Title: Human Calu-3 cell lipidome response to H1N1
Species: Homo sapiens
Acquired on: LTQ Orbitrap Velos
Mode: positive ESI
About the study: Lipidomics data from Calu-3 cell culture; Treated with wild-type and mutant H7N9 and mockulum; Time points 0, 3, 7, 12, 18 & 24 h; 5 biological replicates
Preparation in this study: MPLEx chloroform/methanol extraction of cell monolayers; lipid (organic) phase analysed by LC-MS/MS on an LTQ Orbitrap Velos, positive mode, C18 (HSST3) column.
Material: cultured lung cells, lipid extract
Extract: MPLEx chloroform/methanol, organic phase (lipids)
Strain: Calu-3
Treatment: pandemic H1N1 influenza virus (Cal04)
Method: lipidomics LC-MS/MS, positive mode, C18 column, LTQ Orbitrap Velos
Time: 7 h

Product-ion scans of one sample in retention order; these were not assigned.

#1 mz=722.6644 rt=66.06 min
S (> 33 %): m/z 184.0728
M (8–33 %): m/z 185.0766 / 186.0771
W (≤ 8 %): m/z 124.9997 / 292.2997 / 310.3083 / 338.3416

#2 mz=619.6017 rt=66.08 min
S (> 33 %): m/z 345.3458 / 363.3475
M (8–33 %): m/z 149.1368 / 155.1526 / 281.2579 / 297.3065 / 309.3000 / 373.4112 / 601.6160
W (≤ 8 %): m/z 135.0335 / 137.0738 / 165.1210 / 169.0974 / 179.2314 / 183.2117 / 205.2010 / 219.2718 / 225.2100 / 247.2095 / 261.3021 / 275.2625 / 279.3394 / 289.3607 / 293.2469 / 303.2897 / 321.3828 / 337.2680 / 354.8354

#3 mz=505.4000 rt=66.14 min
S (> 33 %): m/z 434.8775 / 487.5109
M (8–33 %): m/z 249.1740 / 266.2729 / 299.2849 / 343.2287 / 365.2327 / 380.4310 / 409.8056 / 411.2493 / 431.7189 / 445.9826 / 449.3614 / 482.2469 / 488.4708 / 493.2769 / 503.1865
W (≤ 8 %): m/z 219.2200 / 283.1126 / 387.1544 / 388.0344 / 399.2292 / 407.5016 / 432.4212 / 461.4043

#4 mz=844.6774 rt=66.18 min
S (> 33 %): m/z 184.0555 / 593.3805 / 785.6187 / 789.5048
M (8–33 %): m/z 201.1150 / 284.9215 / 341.0510 / 397.1553 / 463.3025 / 502.9632 / 516.4136 / 591.3875 / 592.4464 / 606.4250 / 616.4882 / 618.1821 / 633.5720 / 635.5212 / 653.7727 / 661.6683 / 676.2924 / 698.8862 / 742.2192 / 757.6138 / 778.6411 / 792.4875 / 825.9867 / 826.9991

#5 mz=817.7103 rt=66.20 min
S (> 33 %): m/z 184.0230 / 671.6116 / 693.6488 / 758.4973
M (8–33 %): m/z 340.3846 / 463.4388 / 491.4703 / 506.2762 / 525.5579 / 534.2790 / 565.2710 / 571.5938 / 576.6508 / 622.4483 / 643.5396 / 649.1964 / 694.3014 / 695.1530 / 719.2855 / 746.3585 / 759.5477 / 761.2167 / 781.4716 / 783.8398 / 794.8289 / 799.9224 / 800.8281 / 801.9395

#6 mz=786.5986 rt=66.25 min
S (> 33 %): m/z 183.9966
M (8–33 %): m/z 392.2692 / 727.5671 / 728.8695 / 768.7946
W (≤ 8 %): m/z 364.3800 / 504.3733

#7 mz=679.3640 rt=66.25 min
S (> 33 %): m/z 623.4754 / 660.6381 / 661.5516 / 662.6180
M (8–33 %): m/z 370.9202 / 483.4099 / 583.0936 / 601.4481 / 620.2372 / 621.2604
W (≤ 8 %): m/z 183.9381 / 243.2312 / 309.1786 / 378.3146 / 398.9113 / 439.2180 / 468.3760 / 511.5688 / 522.4183 / 534.2936 / 537.5511 / 545.1885 / 563.6656 / 575.2786 / 594.2778 / 605.5181 / 618.7893 / 676.0796

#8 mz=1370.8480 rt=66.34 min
S (> 33 %): m/z 826.6327 / 1021.4291 / 1154.0902 / 1228.3816 / 1311.4927 / 1312.3582 / 1353.2567 / 1354.4340 / 1355.2494 / 1363.3774
M (8–33 %): m/z 353.3118 / 577.7816 / 678.5627 / 798.7739 / 810.6222 / 837.7137 / 1003.7261 / 1059.7288 / 1087.6188 / 1115.2870 / 1116.0042 / 1145.5776 / 1205.5598 / 1283.2454 / 1286.9320 / 1327.7690 / 1335.8667 / 1342.3302

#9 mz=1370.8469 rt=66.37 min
S (> 33 %): m/z 533.5177 / 568.1953 / 672.8806 / 718.3806 / 731.6920 / 748.7659 / 769.5750 / 778.8158 / 799.5879 / 809.7098 / 929.8754 / 958.6018 / 1019.6464 / 1055.5424 / 1079.6243 / 1092.9556 / 1119.1198 / 1170.0557 / 1187.1442 / 1249.2245 / 1283.1278 / 1311.1638 / 1316.3861 / 1326.6089 / 1334.7451 / 1352.6049 / 1353.4231
M (8–33 %): m/z 646.7145

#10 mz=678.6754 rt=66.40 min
S (> 33 %): m/z 660.7394 / 661.5276 / 678.6718
M (8–33 %): m/z 184.0844 / 328.2397 / 662.4899
W (≤ 8 %): m/z 618.6275 / 622.5797 / 642.6287

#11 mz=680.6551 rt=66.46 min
S (> 33 %): m/z 95.0863 / 146.9819 / 184.0729 / 270.7793 / 296.1894 / 344.7275 / 528.4859 / 663.6885
M (8–33 %): m/z 231.1004 / 291.1115 / 385.7900 / 533.2343

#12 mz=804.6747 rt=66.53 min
S (> 33 %): m/z 184.0283
M (8–33 %): m/z 185.0223 / 186.1318 / 786.7855
W (≤ 8 %): m/z 745.7455
